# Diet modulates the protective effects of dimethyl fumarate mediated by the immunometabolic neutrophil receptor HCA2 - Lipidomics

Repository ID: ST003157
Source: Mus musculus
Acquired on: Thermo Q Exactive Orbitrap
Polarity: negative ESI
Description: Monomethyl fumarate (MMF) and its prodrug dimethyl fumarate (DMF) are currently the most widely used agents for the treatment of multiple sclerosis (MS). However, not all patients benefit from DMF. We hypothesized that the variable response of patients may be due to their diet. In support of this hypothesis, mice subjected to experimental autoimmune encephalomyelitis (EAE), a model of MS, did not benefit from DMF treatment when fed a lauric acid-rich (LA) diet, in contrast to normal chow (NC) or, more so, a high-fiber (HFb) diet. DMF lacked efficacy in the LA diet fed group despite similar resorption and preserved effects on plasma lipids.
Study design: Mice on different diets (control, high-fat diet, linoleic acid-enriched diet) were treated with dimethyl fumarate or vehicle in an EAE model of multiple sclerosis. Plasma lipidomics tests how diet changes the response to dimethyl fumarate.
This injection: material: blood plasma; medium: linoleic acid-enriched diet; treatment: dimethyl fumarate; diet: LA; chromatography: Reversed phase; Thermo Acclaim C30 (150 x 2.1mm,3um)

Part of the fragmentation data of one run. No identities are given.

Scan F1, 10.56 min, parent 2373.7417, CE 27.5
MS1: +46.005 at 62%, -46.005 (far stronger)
++ (5–20 %): m/z 194.210, 205.257, 211.344, 216.465, 322.313, 458.988
+++ (20–50 %): m/z 255.234, 303.233, 305.248, 371.680, 433.990, 434.049, 576.869, 744.559, 762.021
++++ (> 50 %): m/z 281.249

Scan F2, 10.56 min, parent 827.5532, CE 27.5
+++ (20–50 %): m/z 89.868, 91.957, 201.134, 305.242, 315.950, 325.071, 327.383, 343.367, 367.983, 411.275, 494.966
++++ (> 50 %): m/z 91.977, 303.235, 304.237

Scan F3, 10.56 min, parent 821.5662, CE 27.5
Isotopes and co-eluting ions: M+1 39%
++ (5–20 %): m/z 63.895, 69.902, 113.902, 140.877, 255.234, 283.254, 417.252, 455.814, 478.959, 574.107
+++ (20–50 %): m/z 91.978, 281.248, 282.252
++++ (> 50 %): m/z 61.988

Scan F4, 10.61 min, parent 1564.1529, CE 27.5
++ (5–20 %): m/z 480.310
+++ (20–50 %): m/z 255.234, 744.556
++++ (> 50 %): m/z 281.249

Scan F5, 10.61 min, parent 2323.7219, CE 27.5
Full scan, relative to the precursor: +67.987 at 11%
++ (5–20 %): m/z 282.252, 480.310, 745.560
+++ (20–50 %): m/z 255.233, 744.556
++++ (> 50 %): m/z 281.249

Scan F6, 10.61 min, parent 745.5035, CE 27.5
+ (≤ 5 %): m/z 91.977, 224.071, 480.307, 481.312
++ (5–20 %): m/z 168.044
+++ (20–50 %): m/z 255.233, 256.237
++++ (> 50 %): m/z 281.249, 282.252

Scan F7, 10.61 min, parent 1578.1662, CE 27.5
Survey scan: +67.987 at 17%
+ (≤ 5 %): m/z 178.450, 188.407
++ (5–20 %): m/z 178.417, 236.962, 281.278, 310.477, 332.762, 336.531, 647.852, 1328.202
+++ (20–50 %): m/z 255.233, 744.554
++++ (> 50 %): m/z 281.249

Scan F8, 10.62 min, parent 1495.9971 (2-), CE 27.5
++ (5–20 %): m/z 314.974, 332.136
+++ (20–50 %): m/z 255.231, 804.587, 1428.880, 1644.609
++++ (> 50 %): m/z 281.248, 306.083, 744.555, 1426.850, 1427.845

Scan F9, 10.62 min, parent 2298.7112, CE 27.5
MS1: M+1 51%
++ (5–20 %): m/z 174.813, 182.513, 210.172, 218.772, 247.976
+++ (20–50 %): m/z 221.357, 255.233, 744.560, 915.779
++++ (> 50 %): m/z 281.248

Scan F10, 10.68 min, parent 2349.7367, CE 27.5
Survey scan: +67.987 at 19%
+ (≤ 5 %): m/z 480.313, 506.323, 771.575
++ (5–20 %): m/z 255.233, 282.252, 745.560, 770.570
+++ (20–50 %): m/z 744.557
++++ (> 50 %): m/z 281.249

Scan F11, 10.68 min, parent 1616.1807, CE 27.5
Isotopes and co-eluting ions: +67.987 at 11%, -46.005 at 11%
+ (≤ 5 %): m/z 255.233, 281.217, 281.273, 282.252, 283.262, 303.233, 324.407, 608.502, 622.372, 1037.820, 1116.749
++ (5–20 %): m/z 305.248, 506.325
+++ (20–50 %): m/z 770.570
++++ (> 50 %): m/z 281.249

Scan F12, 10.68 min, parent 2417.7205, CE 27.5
+++ (20–50 %): m/z 200.748, 236.273, 240.031, 361.803, 419.217, 529.236, 744.558, 901.902, 916.050
++++ (> 50 %): m/z 281.249

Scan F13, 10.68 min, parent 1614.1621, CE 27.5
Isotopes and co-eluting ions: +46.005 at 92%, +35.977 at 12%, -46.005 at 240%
++ (5–20 %): m/z 168.045, 173.567, 234.501, 234.671, 247.677, 249.869, 432.544, 437.074, 627.101, 634.047, 880.055, 891.918, 910.026, 1035.847, 1294.724
+++ (20–50 %): m/z 255.234, 283.264, 305.249, 744.558, 794.575
++++ (> 50 %): m/z 281.249, 303.233

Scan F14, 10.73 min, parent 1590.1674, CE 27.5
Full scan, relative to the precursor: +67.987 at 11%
+ (≤ 5 %): m/z 253.218, 480.311, 506.322
++ (5–20 %): m/z 255.233, 744.556, 770.572
++++ (> 50 %): m/z 281.249

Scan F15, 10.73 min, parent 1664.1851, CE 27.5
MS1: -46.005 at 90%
+ (≤ 5 %): m/z 224.069, 281.248, 283.294, 509.346, 1400.764
++ (5–20 %): m/z 259.243, 284.268, 508.338
+++ (20–50 %): m/z 283.264, 304.236, 794.569, 795.577
++++ (> 50 %): m/z 303.233

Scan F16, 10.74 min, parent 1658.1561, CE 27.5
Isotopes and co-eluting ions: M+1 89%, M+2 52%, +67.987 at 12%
+++ (20–50 %): m/z 132.314, 133.094, 179.970, 327.903, 342.241, 371.184, 491.342, 585.173, 1455.215
++++ (> 50 %): m/z 281.249, 1345.940

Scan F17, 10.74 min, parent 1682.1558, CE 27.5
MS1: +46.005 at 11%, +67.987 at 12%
+++ (20–50 %): m/z 120.154, 156.294
++++ (> 50 %): m/z 233.979, 273.891, 281.249, 283.264, 303.236, 319.165, 458.900, 635.580, 918.455, 1124.162, 1207.325, 1229.230

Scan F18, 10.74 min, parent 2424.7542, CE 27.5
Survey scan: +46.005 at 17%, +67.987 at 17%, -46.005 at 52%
+ (≤ 5 %): m/z 172.742, 314.030, 567.665
++ (5–20 %): m/z 253.217, 255.233, 259.244, 304.237, 508.342, 613.797, 745.564, 795.575, 2231.336
+++ (20–50 %): m/z 283.264, 744.558
++++ (> 50 %): m/z 281.249, 303.233, 794.571

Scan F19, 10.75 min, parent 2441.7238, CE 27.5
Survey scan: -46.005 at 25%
+++ (20–50 %): m/z 221.721, 282.923
++++ (> 50 %): m/z 281.249, 307.760, 475.192, 488.348, 536.692, 546.741, 615.073, 850.021, 964.584

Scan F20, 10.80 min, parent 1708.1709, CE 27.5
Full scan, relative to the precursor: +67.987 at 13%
+++ (20–50 %): m/z 136.984, 154.873, 195.006, 201.891
++++ (> 50 %): m/z 167.920, 195.412, 230.025, 281.250, 303.235, 401.397, 649.164, 1371.755

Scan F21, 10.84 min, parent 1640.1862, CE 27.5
+ (≤ 5 %): m/z 168.044, 224.070, 307.234, 308.267, 506.327, 507.333, 509.343
++ (5–20 %): m/z 255.233, 259.244, 279.234, 284.268, 508.340, 771.577, 794.572, 795.578
+++ (20–50 %): m/z 282.252, 283.264, 304.236, 307.265, 770.572
++++ (> 50 %): m/z 281.249, 303.233

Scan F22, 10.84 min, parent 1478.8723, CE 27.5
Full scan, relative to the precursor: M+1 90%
+++ (20–50 %): m/z 123.037, 142.163, 192.983, 652.838, 743.983, 906.825, 943.299, 1110.126, 1270.688
++++ (> 50 %): m/z 306.083

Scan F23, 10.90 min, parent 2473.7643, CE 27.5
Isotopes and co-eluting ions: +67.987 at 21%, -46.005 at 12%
+ (≤ 5 %): m/z 284.268
++ (5–20 %): m/z 259.243, 304.236, 508.344, 795.572
+++ (20–50 %): m/z 283.264, 794.571
++++ (> 50 %): m/z 303.233

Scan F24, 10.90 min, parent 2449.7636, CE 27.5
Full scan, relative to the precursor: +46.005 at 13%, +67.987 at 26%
+ (≤ 5 %): m/z 211.652
++ (5–20 %): m/z 255.233, 259.243, 304.237, 307.264, 338.323, 508.335, 795.584, 1103.705, 1643.963
+++ (20–50 %): m/z 283.265, 770.574, 794.571
++++ (> 50 %): m/z 281.249, 303.233

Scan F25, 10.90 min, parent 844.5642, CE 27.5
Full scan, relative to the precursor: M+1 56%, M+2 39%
+ (≤ 5 %): m/z 158.162, 160.866, 302.874, 651.483
++ (5–20 %): m/z 91.979, 168.045, 307.264
+++ (20–50 %): m/z 91.973, 281.248, 283.264
++++ (> 50 %): m/z 303.233

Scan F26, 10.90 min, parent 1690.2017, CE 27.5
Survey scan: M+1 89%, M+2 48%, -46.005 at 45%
++ (5–20 %): m/z 159.523
+++ (20–50 %): m/z 237.316, 269.828, 278.575, 283.266, 440.354, 441.027, 596.143, 680.002, 959.726, 1388.374
++++ (> 50 %): m/z 303.234

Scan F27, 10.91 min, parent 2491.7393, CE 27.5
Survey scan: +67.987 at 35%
+++ (20–50 %): m/z 193.788, 198.411
++++ (> 50 %): m/z 288.383, 303.233, 315.354, 501.731, 1471.504, 1513.640, 1715.688, 1924.752, 1942.649, 2341.050

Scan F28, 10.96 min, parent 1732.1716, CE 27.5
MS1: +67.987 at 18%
++ (5–20 %): m/z 137.132, 161.209, 183.047, 233.424
+++ (20–50 %): m/z 794.572, 800.959, 813.759, 856.834, 1122.232, 1406.099
++++ (> 50 %): m/z 283.264, 303.234

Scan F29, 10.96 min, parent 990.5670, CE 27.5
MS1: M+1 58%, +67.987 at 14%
++ (5–20 %): m/z 92.102, 97.076, 135.167, 714.583, 778.101
+++ (20–50 %): m/z 91.976
++++ (> 50 %): m/z 112.987

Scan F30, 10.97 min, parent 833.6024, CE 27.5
++ (5–20 %): m/z 64.059, 97.944, 223.268, 226.115
+++ (20–50 %): m/z 91.978, 307.265, 309.273, 328.238, 522.322
++++ (> 50 %): m/z 281.249, 282.254, 283.252, 308.268, 327.233

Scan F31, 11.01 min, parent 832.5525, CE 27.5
+ (≤ 5 %): m/z 78.959, 91.972, 91.978, 224.070, 255.234, 509.344, 510.345
++ (5–20 %): m/z 168.044, 256.237, 285.271, 307.265, 308.268, 309.271, 327.234, 772.576
+++ (20–50 %): m/z 281.243, 282.252, 283.265, 284.268
++++ (> 50 %): m/z 279.233, 280.237

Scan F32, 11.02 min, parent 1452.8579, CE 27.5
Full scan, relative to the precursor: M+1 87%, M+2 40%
+++ (20–50 %): m/z 164.114, 209.958, 211.201, 216.054, 354.090, 488.195, 715.067, 1018.504, 1245.500
++++ (> 50 %): m/z 306.083, 1452.850

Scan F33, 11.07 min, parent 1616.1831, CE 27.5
++ (5–20 %): m/z 508.341
+++ (20–50 %): m/z 283.265, 770.572
++++ (> 50 %): m/z 279.233

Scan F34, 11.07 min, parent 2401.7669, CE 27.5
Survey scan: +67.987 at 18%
+ (≤ 5 %): m/z 284.267
++ (5–20 %): m/z 280.236, 508.342, 771.575
+++ (20–50 %): m/z 283.264, 770.571
++++ (> 50 %): m/z 279.233

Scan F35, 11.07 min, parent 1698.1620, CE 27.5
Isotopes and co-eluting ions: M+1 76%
++ (5–20 %): m/z 121.293, 126.318, 177.139, 200.402, 255.281, 306.249, 442.463, 454.084, 518.730, 687.495, 784.960, 806.108, 1238.717
+++ (20–50 %): m/z 241.012, 283.264, 305.249, 419.258, 581.311
++++ (> 50 %): m/z 887.565, 888.572

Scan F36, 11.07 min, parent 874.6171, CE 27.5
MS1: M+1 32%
+ (≤ 5 %): m/z 71.084, 80.050, 87.009, 199.889, 237.142, 280.141
++ (5–20 %): m/z 91.972, 91.978, 283.265
+++ (20–50 %): m/z 279.232
++++ (> 50 %): m/z 89.025

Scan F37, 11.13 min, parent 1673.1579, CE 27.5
+ (≤ 5 %): m/z 152.997, 223.002, 297.039, 599.321
++ (5–20 %): m/z 419.257, 581.310
+++ (20–50 %): m/z 241.012, 283.265, 305.249
++++ (> 50 %): m/z 887.567

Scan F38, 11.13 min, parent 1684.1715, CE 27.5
++ (5–20 %): m/z 150.762, 155.611, 179.848, 219.369, 360.006, 409.740, 411.892, 631.692, 890.431, 1252.693
+++ (20–50 %): m/z 283.264, 770.571
++++ (> 50 %): m/z 279.233

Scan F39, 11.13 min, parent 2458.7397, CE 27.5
+ (≤ 5 %): m/z 223.001, 582.318, 599.314, 1477.755, 1699.889
++ (5–20 %): m/z 241.013, 419.257, 581.308
+++ (20–50 %): m/z 283.265, 305.249, 888.569
++++ (> 50 %): m/z 887.567

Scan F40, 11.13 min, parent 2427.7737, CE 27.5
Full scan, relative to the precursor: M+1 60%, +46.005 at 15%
+ (≤ 5 %): m/z 224.071, 232.948, 243.999, 263.236, 332.930, 370.110, 796.593, 1063.262, 1621.002, 1841.613, 2219.539
++ (5–20 %): m/z 280.237, 284.269, 304.237, 508.342, 771.571, 794.578, 795.582
+++ (20–50 %): m/z 283.264, 303.233, 770.571
++++ (> 50 %): m/z 279.233

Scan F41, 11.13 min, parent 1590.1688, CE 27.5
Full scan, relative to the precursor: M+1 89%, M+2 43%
+ (≤ 5 %): m/z 120.526, 133.791, 196.614, 203.798, 233.249, 275.533, 411.874
++ (5–20 %): m/z 224.070, 253.217, 289.518, 297.241, 416.722, 508.339, 615.016, 831.368, 870.814
+++ (20–50 %): m/z 255.233, 283.264, 744.552, 770.578
++++ (> 50 %): m/z 279.233, 281.249

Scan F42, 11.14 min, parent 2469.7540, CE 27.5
++ (5–20 %): m/z 195.094, 205.665, 234.477, 270.339, 282.810, 351.285, 363.270, 363.314, 564.562, 574.907, 771.577, 923.081, 1419.080, 1797.943
+++ (20–50 %): m/z 283.264
++++ (> 50 %): m/z 279.233, 770.568

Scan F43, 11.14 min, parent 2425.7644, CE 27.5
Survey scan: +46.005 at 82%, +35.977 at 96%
++ (5–20 %): m/z 182.921, 221.739, 224.205, 315.401, 513.930
+++ (20–50 %): m/z 283.264, 303.232, 770.571, 794.569
++++ (> 50 %): m/z 279.233

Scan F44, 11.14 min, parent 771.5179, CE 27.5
+ (≤ 5 %): m/z 91.976, 224.071, 509.347
++ (5–20 %): m/z 168.044
+++ (20–50 %): m/z 283.264, 284.268
++++ (> 50 %): m/z 279.233, 280.236

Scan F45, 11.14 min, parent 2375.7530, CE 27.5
++ (5–20 %): m/z 170.226, 179.121, 246.594, 255.233, 337.501, 429.607, 447.294, 720.767, 945.975, 1100.614, 1996.298
+++ (20–50 %): m/z 281.249, 283.265, 770.573
++++ (> 50 %): m/z 279.233

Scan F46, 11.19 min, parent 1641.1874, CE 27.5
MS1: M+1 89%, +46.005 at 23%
+ (≤ 5 %): m/z 168.044, 180.792, 213.281, 218.633, 260.211, 325.850
++ (5–20 %): m/z 224.070, 259.243, 284.268, 508.341, 629.815, 770.568, 795.575, 854.097, 971.593
+++ (20–50 %): m/z 280.236, 304.238, 771.579, 794.574
++++ (> 50 %): m/z 279.233, 283.265, 303.233

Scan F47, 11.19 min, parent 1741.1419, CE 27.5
+++ (20–50 %): m/z 300.160, 305.249, 470.927, 635.880, 835.272, 1215.333, 1266.398
++++ (> 50 %): m/z 887.564

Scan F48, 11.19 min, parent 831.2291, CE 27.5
+ (≤ 5 %): m/z 168.044, 224.070, 508.341, 770.569, 771.574
++ (5–20 %): m/z 284.268
+++ (20–50 %): m/z 280.236, 283.264
++++ (> 50 %): m/z 279.233

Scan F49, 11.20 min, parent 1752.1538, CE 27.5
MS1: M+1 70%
+++ (20–50 %): m/z 125.512
++++ (> 50 %): m/z 223.827, 570.722, 986.383, 1069.697

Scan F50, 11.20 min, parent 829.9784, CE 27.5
+ (≤ 5 %): m/z 168.044, 508.341
++ (5–20 %): m/z 770.571
+++ (20–50 %): m/z 283.264
++++ (> 50 %): m/z 279.233

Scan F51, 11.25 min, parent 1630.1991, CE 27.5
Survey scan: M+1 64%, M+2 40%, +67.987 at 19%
++ (5–20 %): m/z 119.377, 124.503, 133.613, 136.041, 144.048, 161.503, 173.003, 219.567, 269.247, 281.746, 342.237, 508.327, 718.624, 1586.522
+++ (20–50 %): m/z 283.264, 770.570
++++ (> 50 %): m/z 279.233

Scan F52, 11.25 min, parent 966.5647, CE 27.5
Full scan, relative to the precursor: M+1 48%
++ (5–20 %): m/z 91.972, 137.866, 779.810
+++ (20–50 %): m/z 91.978
++++ (> 50 %): m/z 112.987

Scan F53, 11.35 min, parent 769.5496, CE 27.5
++ (5–20 %): m/z 140.013, 150.911, 417.431, 440.472, 708.952
+++ (20–50 %): m/z 91.973, 91.979, 283.265, 284.268, 285.271, 306.242
++++ (> 50 %): m/z 303.234, 304.236, 305.240

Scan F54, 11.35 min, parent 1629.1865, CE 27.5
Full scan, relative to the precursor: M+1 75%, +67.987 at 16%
+++ (20–50 %): m/z 121.920, 138.343, 152.408, 172.336, 173.840, 182.091, 206.155, 269.404, 370.297, 792.453
++++ (> 50 %): m/z 279.234, 373.662, 920.899

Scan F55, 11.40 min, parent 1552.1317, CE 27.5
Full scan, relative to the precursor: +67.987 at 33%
+ (≤ 5 %): m/z 139.130, 140.012, 263.835, 353.507
++ (5–20 %): m/z 259.244, 480.308
+++ (20–50 %): m/z 283.264, 766.545
++++ (> 50 %): m/z 303.233

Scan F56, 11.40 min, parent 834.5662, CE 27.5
+ (≤ 5 %): m/z 87.084, 140.014, 196.040, 256.782, 282.245, 556.607
++ (5–20 %): m/z 91.977, 259.243, 279.233, 280.237, 281.240, 284.269, 327.232, 480.310, 766.543
+++ (20–50 %): m/z 283.265
++++ (> 50 %): m/z 303.233

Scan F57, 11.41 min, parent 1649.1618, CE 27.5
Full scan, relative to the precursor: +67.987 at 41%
++ (5–20 %): m/z 140.395, 142.737, 155.100, 164.938, 224.801, 259.920, 419.259, 427.017, 490.860
+++ (20–50 %): m/z 241.013, 281.249, 283.265, 1374.886
++++ (> 50 %): m/z 863.562, 864.568

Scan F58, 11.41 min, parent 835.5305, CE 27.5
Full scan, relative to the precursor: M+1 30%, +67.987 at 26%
++ (5–20 %): m/z 121.043, 136.885, 137.903, 176.179, 221.068, 259.244, 327.233, 404.052, 798.841
+++ (20–50 %): m/z 283.266, 284.271
++++ (> 50 %): m/z 91.976, 303.233, 304.236

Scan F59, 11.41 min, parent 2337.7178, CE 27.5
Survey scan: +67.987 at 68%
++ (5–20 %): m/z 223.149, 265.883, 275.538, 341.539, 1659.067
+++ (20–50 %): m/z 766.536, 1980.522
++++ (> 50 %): m/z 283.264, 303.232

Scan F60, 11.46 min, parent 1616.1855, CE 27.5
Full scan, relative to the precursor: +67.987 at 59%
+ (≤ 5 %): m/z 189.816, 211.175, 249.312, 281.250, 307.264, 313.741, 316.675, 405.112, 417.807, 451.555, 504.248, 508.342, 695.667, 860.034, 1180.410
++ (5–20 %): m/z 280.236, 284.268, 771.575
+++ (20–50 %): m/z 283.264, 770.571
++++ (> 50 %): m/z 279.233

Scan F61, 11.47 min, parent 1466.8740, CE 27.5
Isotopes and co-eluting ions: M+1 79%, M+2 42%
++ (5–20 %): m/z 116.191, 149.417, 181.399, 322.565, 1221.659
++++ (> 50 %): m/z 306.084, 1466.880

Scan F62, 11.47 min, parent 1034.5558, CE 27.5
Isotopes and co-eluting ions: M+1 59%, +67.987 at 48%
+ (≤ 5 %): m/z 141.910, 162.941
++ (5–20 %): m/z 180.974, 408.434
+++ (20–50 %): m/z 91.975
++++ (> 50 %): m/z 112.987

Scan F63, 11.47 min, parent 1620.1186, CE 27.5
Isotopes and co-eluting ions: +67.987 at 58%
++ (5–20 %): m/z 140.779, 142.760, 143.650, 170.155, 235.453, 282.000
+++ (20–50 %): m/z 283.264, 304.238, 766.539, 869.459, 979.182
++++ (> 50 %): m/z 303.233
